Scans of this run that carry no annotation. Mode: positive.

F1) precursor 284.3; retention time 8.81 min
284.3: 100
237.4: 1
142.5: 1
200.9: 1
284.0: 1
97.1: 1
134.1: 1
100.0: 1
114.8: 1
266.3: 1
267.4: 1
116.1: 1
130.1: 1
226.0: 1
215.1: 1
45.5: 1
197.1: 1
247.3: 1
282.2: 1
201.2: 1
227.9: 1
241.2: 1
75.0: 1
265.2: 1
267.2: 1
134.1: 1
144.1: 1
284.2: 1
268.3: 1
224.2: 1
282.3: 1
125.0: 1
187.2: 1
219.1: 1
279.0: 1

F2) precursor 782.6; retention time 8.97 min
631.6: 100
632.6: 41
423.3: 21
782.5: 14
507.4: 13
195.0: 12
184.1: 12
279.3: 12
430.9: 12
177.2: 11
85.6: 11
149.1: 11
177.0: 11
423.4: 10
97.1: 10
295.5: 10
499.1: 10
539.5: 10
621.5: 10
298.0: 10
552.3: 10
336.1: 10
121.1: 9
138.0: 9
227.0: 9
255.1: 9
123.1: 9
353.3: 9
353.3: 9
437.2: 9
456.2: 9
493.1: 9
631.5: 9
279.7: 9
233.1: 8
383.3: 8

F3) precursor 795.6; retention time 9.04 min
184.1: 100
631.6: 18
185.1: 17
353.3: 16
793.5: 15
795.6: 12
140.5: 12
178.0: 12
226.9: 12
639.5: 11
217.0: 10
793.5: 10
660.8: 10
138.0: 9
271.0: 9
470.8: 9
66.7: 8
435.1: 8
347.2: 8
376.2: 8
335.3: 8
381.3: 7
467.3: 7
632.6: 7
141.1: 7
489.4: 7
640.5: 7
358.9: 7
529.3: 7
663.1: 7
280.9: 7
621.5: 7
795.4: 7
71.7: 7
118.1: 7
123.1: 7

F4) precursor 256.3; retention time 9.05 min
256.3: 100
103.1: 9
79.7: 8
111.1: 8
220.8: 7
161.1: 6
128.6: 6
190.6: 6
68.2: 6
238.3: 6
240.3: 5
105.6: 5
170.4: 5
240.1: 5
256.2: 5
189.2: 5
254.2: 5

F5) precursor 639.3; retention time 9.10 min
639.3: 100
552.3: 53
536.3: 29
535.3: 23
579.3: 22
466.2: 22
580.3: 19
520.3: 18
508.3: 16
562.3: 16
639.4: 14
502.0: 13
451.2: 13
420.2: 13
503.3: 13
199.0: 12
298.2: 12
385.2: 11
283.7: 11
422.2: 11
476.8: 11
461.3: 10
205.8: 10
421.2: 10
437.2: 10
445.3: 10
485.1: 10
512.2: 10
636.4: 10
461.2: 10
639.4: 10
548.8: 9
637.4: 9
429.4: 9
596.3: 9
295.1: 9

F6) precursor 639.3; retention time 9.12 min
639.3: 100
535.3: 14
552.3: 14
503.2: 11
466.2: 9
553.3: 9
579.3: 9
507.3: 8
465.2: 8
508.3: 7
561.2: 7
536.3: 7
621.3: 5
421.2: 5
452.2: 5
537.3: 5
451.2: 4
523.2: 4
492.2: 4
422.2: 4
562.3: 4
450.3: 4
504.2: 4
595.3: 4
580.3: 3
593.3: 3
407.2: 3
475.2: 3
551.3: 3
509.3: 2
563.3: 2
548.2: 2
423.2: 2
491.2: 2
475.3: 2
578.3: 2

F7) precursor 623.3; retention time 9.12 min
623.3: 100
545.3: 38
536.3: 20
546.3: 17
486.2: 14
421.2: 14
517.3: 12
574.3: 12
605.3: 11
573.2: 11
219.8: 10
518.2: 10
172.0: 10
621.3: 9
354.9: 8
412.5: 8
560.9: 8
264.1: 8
606.3: 8
486.2: 7
503.2: 7
230.9: 7
485.2: 7
592.9: 7
535.3: 7
580.7: 7
340.4: 7
227.0: 7
458.2: 7
591.3: 7
448.2: 7
534.7: 7
531.2: 6
539.9: 6
360.9: 6
555.1: 6

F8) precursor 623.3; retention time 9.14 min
623.3: 100
545.3: 23
573.2: 14
546.3: 10
535.3: 7
564.3: 6
605.3: 6
536.3: 5
503.2: 5
563.3: 5
574.3: 5
547.3: 4
517.2: 3
606.3: 3
477.2: 3
504.3: 3
565.3: 3
577.3: 3
421.2: 3
422.2: 3
459.2: 3
499.2: 2
505.2: 2
486.2: 2
475.2: 2
500.2: 2
518.2: 2
515.2: 2
478.2: 2
591.3: 2
513.2: 2
435.3: 2
464.2: 2
488.2: 2
507.2: 2
531.2: 1

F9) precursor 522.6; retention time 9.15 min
522.6: 100
270.3: 13
331.1: 10
519.3: 10
358.7: 10
396.1: 9
208.9: 8
184.9: 8
382.8: 8
522.4: 8
267.2: 8
227.0: 8
323.8: 8
328.9: 8
497.3: 8
123.1: 7
235.1: 7
324.1: 7
455.3: 7
507.4: 7
479.0: 7
485.3: 7
522.5: 7
270.3: 7
406.3: 7
520.6: 6

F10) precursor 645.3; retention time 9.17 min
645.3: 100
585.2: 14
226.9: 13
602.3: 12
614.3: 10
642.5: 10
263.1: 10
602.4: 9
645.4: 9
540.2: 9
350.2: 9
327.9: 8
442.9: 8
208.1: 8
483.2: 8
328.2: 7
454.2: 7
331.3: 7
371.2: 7
417.2: 7
424.2: 7
642.9: 7
490.2: 7
483.2: 7
570.2: 7
586.2: 7
280.1: 7
499.2: 7
641.3: 7
518.2: 6
536.7: 6
327.2: 6
379.9: 6
519.1: 6
576.1: 6
595.2: 6

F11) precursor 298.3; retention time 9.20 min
256.3: 100
184.9: 15
181.2: 12
140.0: 10
264.7: 10
125.1: 9
257.3: 9
232.9: 8
205.0: 8
261.2: 7
149.9: 7
241.4: 7
298.3: 7
215.9: 7
296.2: 7
214.9: 7
217.9: 7
229.2: 7
105.6: 6
275.3: 6
115.1: 6
298.3: 5

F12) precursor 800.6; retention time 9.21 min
184.1: 100
800.6: 61
185.1: 10
797.5: 7
800.7: 5
631.6: 5
288.9: 5
170.1: 4
226.9: 3
632.6: 3
61.7: 3
126.0: 3
166.1: 3
800.5: 3
161.8: 2
49.9: 2
388.8: 2
70.9: 2
791.8: 2
242.9: 2
363.9: 2
627.3: 2
184.0: 2
104.1: 2
83.7: 2
159.0: 2
385.2: 2
617.1: 2
195.0: 2
459.9: 2
562.2: 2
569.2: 2
593.8: 2
666.5: 2
799.0: 2
522.4: 2

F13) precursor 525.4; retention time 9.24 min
525.4: 100
522.6: 11
523.6: 6
525.3: 3
473.4: 2
477.2: 2
446.1: 2
410.7: 2
228.6: 2
491.5: 2
481.0: 2
461.6: 2
504.3: 2
226.8: 2
476.8: 2
492.9: 2
265.4: 1
318.9: 1
320.9: 1
469.0: 1
184.9: 1
523.4: 1
243.1: 1
435.3: 1
473.2: 1
522.0: 1

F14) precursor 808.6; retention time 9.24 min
808.6: 100
632.6: 36
631.6: 32
653.5: 27
633.6: 17
751.5: 16
654.5: 15
184.1: 14
752.5: 13
195.0: 13
655.6: 11
772.0: 11
563.2: 10
639.5: 10
583.3: 10
512.2: 10
147.1: 10
193.0: 10
136.1: 9
694.0: 9
121.0: 9
226.9: 9
351.2: 9
564.9: 9
194.9: 9
297.1: 9
448.9: 9
632.8: 9
135.1: 8
320.9: 8
414.1: 8
541.9: 8
781.1: 8
304.9: 8
472.9: 8
137.0: 8

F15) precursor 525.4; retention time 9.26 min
525.4: 100
522.6: 11
523.6: 8
255.0: 2
339.3: 2
456.0: 2
237.2: 2
367.4: 2
525.5: 1
261.5: 1
362.2: 1
232.9: 1
525.3: 1
128.9: 1
359.2: 1
184.9: 1
197.6: 1
393.6: 1
251.7: 1
331.0: 1
388.8: 1
398.3: 1
522.5: 1
309.3: 1
333.0: 1
456.4: 1
461.3: 1
207.1: 1
223.5: 1
243.1: 1
320.9: 1
467.3: 1
478.9: 1
505.4: 1
239.0: 1
411.3: 1

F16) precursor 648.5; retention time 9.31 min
648.4: 100
645.3: 10
159.0: 8
337.2: 8
607.3: 8
646.3: 8
227.0: 7
543.2: 7
220.9: 6
446.8: 6
240.1: 6
447.9: 6
176.0: 6
184.9: 6
595.2: 6
648.6: 6
443.4: 6
475.3: 5
618.6: 5
352.9: 5
455.6: 5
627.5: 5
645.4: 5

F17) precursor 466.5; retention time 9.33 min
466.5: 100
466.3: 11
412.8: 9
262.9: 9
242.3: 8
261.3: 8
353.3: 8
145.1: 7
460.8: 7
464.3: 7
269.1: 7
383.2: 7
460.2: 7
230.6: 7
397.3: 7
466.4: 6
129.0: 6

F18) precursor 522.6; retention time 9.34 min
522.6: 100
520.6: 10
252.9: 9
464.5: 9
185.1: 8
184.9: 8
221.1: 8
270.3: 7
316.8: 7
481.3: 7
301.2: 7
446.4: 7
522.4: 7
183.8: 7
408.7: 7
451.8: 7
363.7: 6
409.3: 6
283.2: 6
418.2: 6
484.3: 6
520.5: 6
520.3: 5

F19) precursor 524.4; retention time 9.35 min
524.4: 100
522.6: 85
524.6: 18
128.6: 9
320.9: 9
385.8: 8
509.2: 8
173.2: 8
487.8: 7
269.5: 7
507.4: 7
291.3: 6
272.7: 6
346.1: 6
321.9: 6
459.2: 6
388.9: 6
454.2: 6
486.3: 6
524.7: 6
250.2: 6
288.9: 6
449.8: 5
329.2: 5
522.4: 5
226.9: 5

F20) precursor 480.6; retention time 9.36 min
480.6: 100
439.3: 22
180.2: 15
168.1: 13
385.2: 13
409.3: 12
108.0: 12
364.7: 12
439.4: 12
222.2: 12
242.3: 11
263.1: 11
310.3: 11
226.9: 11
259.1: 11
302.9: 11
166.1: 10
194.9: 10
370.9: 10
442.2: 10
242.9: 10
270.3: 10
422.2: 10
440.3: 10
478.3: 10

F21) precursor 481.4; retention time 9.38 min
481.3: 100
481.6: 7
301.4: 3
262.4: 3
479.3: 3
257.3: 2
273.8: 2
406.6: 2
481.2: 2
371.2: 2
478.5: 2
256.3: 2
436.4: 2
479.3: 2
365.3: 2
159.0: 2
400.9: 2
439.3: 1
235.1: 1

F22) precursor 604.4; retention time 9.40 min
604.4: 100
226.9: 7
238.1: 6
282.2: 5
319.1: 5
220.9: 4
604.2: 4
378.0: 4
159.0: 4
570.4: 4
514.1: 4
432.3: 4
579.8: 4
230.9: 4
433.3: 4
421.2: 4
449.3: 4
601.4: 4
300.2: 4
371.2: 4
405.3: 4
505.4: 4
601.5: 4
266.0: 4
479.9: 3
604.8: 3
198.0: 3
400.8: 3
547.2: 3
571.4: 3
423.3: 3
253.2: 3
601.4: 2

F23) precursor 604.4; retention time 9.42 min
604.4: 100
135.0: 10
292.2: 9
196.1: 8
222.1: 7
261.3: 6
420.3: 6
209.1: 6
317.9: 6
440.3: 6
579.4: 6
604.3: 5
255.8: 5
284.9: 5
393.5: 5
482.0: 5
528.8: 5
345.3: 5
537.4: 5
583.4: 5
156.1: 5
239.1: 5
285.1: 5
554.8: 5
402.0: 5
380.3: 5
420.4: 5
468.9: 5
493.3: 5
226.9: 4

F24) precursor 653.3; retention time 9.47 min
653.3: 100
635.3: 24
620.4: 23
465.2: 18
421.2: 17
551.3: 17
593.3: 17
522.3: 16
549.3: 16
650.9: 16
566.3: 15
568.3: 15
465.3: 12
504.2: 12
575.3: 12
594.3: 12
550.3: 11
607.3: 11
537.3: 11
503.2: 10
564.2: 10
506.3: 10
243.2: 9
253.2: 9
565.3: 9
466.2: 8
428.2: 8
487.5: 8
606.4: 8
609.3: 8
450.8: 8
451.2: 8
475.3: 8
567.3: 8
210.6: 8
289.2: 8

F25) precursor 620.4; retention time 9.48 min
620.4: 100
226.9: 16
605.3: 14
546.2: 13
618.4: 12
284.1: 12
529.9: 12
617.5: 11
159.0: 10
610.7: 10
188.1: 10
617.6: 10
313.3: 10
364.2: 9
480.3: 9
509.8: 9
608.3: 9
363.9: 9
501.2: 9
617.4: 9
420.9: 9
533.4: 9
377.2: 8
228.0: 8
591.4: 8
618.3: 8
359.9: 7
388.5: 7
545.3: 7

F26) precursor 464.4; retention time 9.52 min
464.4: 100
298.3: 20
270.2: 16
242.2: 16
271.2: 16
439.3: 14
272.6: 12
173.4: 12
383.2: 12
198.2: 12
464.3: 12
254.3: 11
386.8: 11
464.7: 10
272.9: 10
97.1: 10
144.2: 9
421.3: 9
283.6: 9
72.5: 9
348.8: 8
423.3: 8
337.0: 8
282.6: 8
377.9: 8
145.0: 7
329.9: 7
391.2: 7
439.9: 7
464.5: 7
227.0: 6

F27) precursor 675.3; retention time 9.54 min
675.3: 100
587.3: 31
565.3: 20
588.3: 18
584.2: 18
523.2: 11
675.5: 11
226.9: 9
585.3: 9
529.3: 9
566.3: 9
644.2: 8
387.1: 7
186.0: 7
188.1: 7
541.8: 7
200.9: 6
529.5: 6
642.4: 6
643.3: 6
498.9: 6
501.2: 6
194.1: 6
222.0: 6
339.0: 6
553.2: 6
573.2: 6
649.3: 6
288.9: 5
435.3: 5
494.6: 5
587.4: 5
235.1: 5
492.2: 5
530.3: 5
557.2: 5

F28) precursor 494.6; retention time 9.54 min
494.6: 100
362.9: 16
226.9: 16
288.9: 12
220.9: 8
242.3: 8
300.9: 7
491.2: 7
329.8: 7
159.0: 7
453.8: 7
463.3: 7
469.1: 7
277.2: 6
187.1: 6
451.4: 6
494.7: 6
160.0: 6
294.9: 6
357.1: 6
494.4: 6
398.1: 6
494.3: 6
274.6: 5
292.9: 5
243.9: 5
494.3: 5
492.5: 4

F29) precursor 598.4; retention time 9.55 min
598.4: 100
595.5: 10
598.6: 9
226.9: 9
278.2: 7
529.3: 7
562.4: 7
595.4: 7
362.9: 7
199.1: 6
595.0: 6
472.9: 6
269.2: 6
275.1: 6
561.3: 6
596.9: 6
232.1: 5
276.2: 5
565.5: 5
365.0: 5
466.9: 5
322.2: 5
430.9: 5
446.0: 5
522.0: 5
526.3: 5
175.1: 5
595.4: 5

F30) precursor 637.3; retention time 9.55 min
637.3: 100
559.3: 26
587.3: 9
619.3: 8
362.9: 8
430.9: 7
226.9: 7
504.2: 7
560.3: 7
515.2: 7
620.3: 7
549.3: 6
578.3: 6
459.2: 6
588.3: 6
592.3: 5
477.2: 5
579.3: 5
421.2: 4
531.3: 4
503.2: 4
485.2: 4
591.3: 4
561.3: 4
591.3: 4
423.3: 4
634.4: 4
282.1: 3
589.3: 3
499.2: 3
517.2: 3
91.0: 3
513.2: 3
467.2: 3
475.2: 3
433.3: 3

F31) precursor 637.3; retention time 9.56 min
637.3: 100
559.3: 42
619.3: 28
560.3: 16
587.3: 14
620.3: 8
485.2: 7
503.2: 7
549.3: 7
588.3: 7
473.2: 5
430.9: 5
477.2: 5
227.0: 4
531.2: 4
421.2: 4
499.2: 4
561.3: 4
504.3: 4
550.3: 3
500.2: 3
518.2: 3
459.2: 3
486.2: 3
458.2: 3
514.2: 3
577.3: 3
605.3: 3
460.2: 2
422.2: 2
635.5: 2
551.3: 2
487.2: 2
517.2: 2
513.2: 2
515.2: 2

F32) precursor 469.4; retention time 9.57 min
469.3: 100
466.5: 21
467.5: 13
150.3: 5
467.3: 5
469.2: 4
467.3: 4
437.8: 4
469.5: 3
226.9: 3
323.0: 3
352.4: 3
418.2: 3
398.7: 3
201.0: 3
266.5: 3
342.7: 3
426.2: 3
408.4: 3
213.1: 3
349.2: 3
350.6: 3
181.1: 3
353.0: 2
467.8: 2
275.0: 2
48.2: 2
212.2: 2
264.6: 2
367.1: 2
466.6: 2

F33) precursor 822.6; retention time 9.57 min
822.6: 100
147.0: 40
617.6: 23
639.5: 18
226.9: 13
819.5: 11
618.6: 10
640.5: 10
159.0: 9
764.5: 9
469.8: 9
821.1: 9
165.2: 8
501.0: 8
515.9: 8
395.4: 8
765.5: 8
63.0: 7
800.6: 7
191.7: 7
174.0: 7
220.9: 7
643.5: 7
767.5: 7
70.7: 7
214.9: 7
286.1: 7
723.6: 7
478.4: 7
536.6: 7
640.7: 7
691.1: 6
765.6: 6
111.4: 6
135.1: 6
141.1: 6

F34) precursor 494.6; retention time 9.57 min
494.6: 100
226.9: 12
288.9: 5
444.2: 5
494.2: 4
224.9: 4
157.0: 4
240.3: 4
406.2: 4
436.5: 4
205.0: 4
317.5: 4
294.9: 4
492.3: 4
359.1: 4
484.1: 4
494.4: 4
181.0: 4
336.8: 4
362.9: 3
411.1: 3
489.8: 3
492.8: 3
202.0: 3
407.8: 3
452.2: 3
156.9: 3
243.3: 3
492.6: 3
446.8: 3

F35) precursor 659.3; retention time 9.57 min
659.3: 100
184.9: 19
600.3: 16
599.3: 14
657.4: 10
201.0: 9
627.3: 9
584.3: 9
659.5: 9
174.6: 8
482.8: 7
483.2: 7
277.2: 7
484.3: 7
490.3: 7
655.4: 7
537.2: 7
456.8: 6
478.9: 6
563.2: 6
461.2: 6
371.2: 6
576.4: 6
117.1: 6
352.9: 6
538.3: 6
288.9: 6
609.3: 6
450.2: 6
509.2: 6
545.1: 6
473.5: 5
474.2: 5
526.2: 5
538.2: 5
587.3: 5

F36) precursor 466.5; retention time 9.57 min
466.5: 100
464.4: 39
464.3: 18
227.0: 14
242.3: 13
466.3: 12
156.1: 12
403.2: 11
283.3: 11
237.5: 11
466.6: 10
372.5: 10
432.3: 10
447.4: 10
214.2: 9
429.6: 9
464.8: 9
287.1: 8
412.8: 8
466.4: 8
419.0: 8
466.2: 8
235.1: 8
284.3: 8
378.3: 8
435.9: 8

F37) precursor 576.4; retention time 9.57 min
576.4: 100
573.4: 17
235.1: 11
442.9: 11
288.9: 10
314.3: 9
565.4: 9
519.3: 8
372.2: 7
530.0: 7
377.2: 7
489.2: 7
576.5: 7
373.3: 7
553.4: 7
574.5: 6
306.9: 6
573.9: 6
356.2: 6
394.8: 6
507.2: 6
298.0: 6
420.9: 6
558.3: 6
576.2: 6
226.9: 5
574.4: 5
371.2: 5
561.3: 5
576.6: 5

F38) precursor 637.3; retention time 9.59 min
637.3: 100
559.3: 26
619.3: 20
560.3: 13
587.3: 10
620.3: 7
588.3: 4
459.2: 4
460.2: 3
513.2: 3
561.3: 3
227.0: 3
159.0: 3
473.2: 3
486.2: 3
550.3: 2
549.3: 2
515.3: 2
362.9: 2
487.2: 2
485.2: 2
546.3: 2
579.3: 2
422.2: 2
503.2: 2
505.3: 1
531.2: 1
534.2: 1
500.2: 1
532.2: 1
448.3: 1
450.3: 1
445.2: 1
518.2: 1
514.2: 1
502.2: 1

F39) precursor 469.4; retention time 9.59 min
469.3: 100
466.5: 23
467.5: 19
467.3: 5
469.3: 4
243.9: 4
403.0: 4
430.3: 4
368.3: 3
466.3: 3
357.0: 3
242.3: 3
399.2: 3
469.6: 3
429.3: 3
469.4: 2

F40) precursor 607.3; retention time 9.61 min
607.3: 100
547.3: 36
548.3: 21
460.2: 6
461.2: 5
549.3: 5
519.3: 4
506.2: 4
605.4: 4
474.2: 3
579.3: 3
447.2: 3
520.2: 3
446.2: 3
576.9: 3
578.3: 3
604.4: 3
433.2: 2
459.2: 2
462.2: 2
519.2: 2
607.4: 2
449.2: 2
505.2: 2
220.9: 2
576.4: 2
607.5: 2
477.2: 2
588.7: 2
603.5: 2
473.2: 2
291.3: 2
276.1: 2
325.6: 2
404.9: 2
328.5: 2

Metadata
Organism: Cyanobacteria
Instrument: maXis
Preparation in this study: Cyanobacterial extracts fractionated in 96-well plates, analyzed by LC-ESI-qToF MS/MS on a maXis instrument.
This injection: method: LC-ESI-qToF MS/MS, maXis
Title: Cyanobacteria
Repository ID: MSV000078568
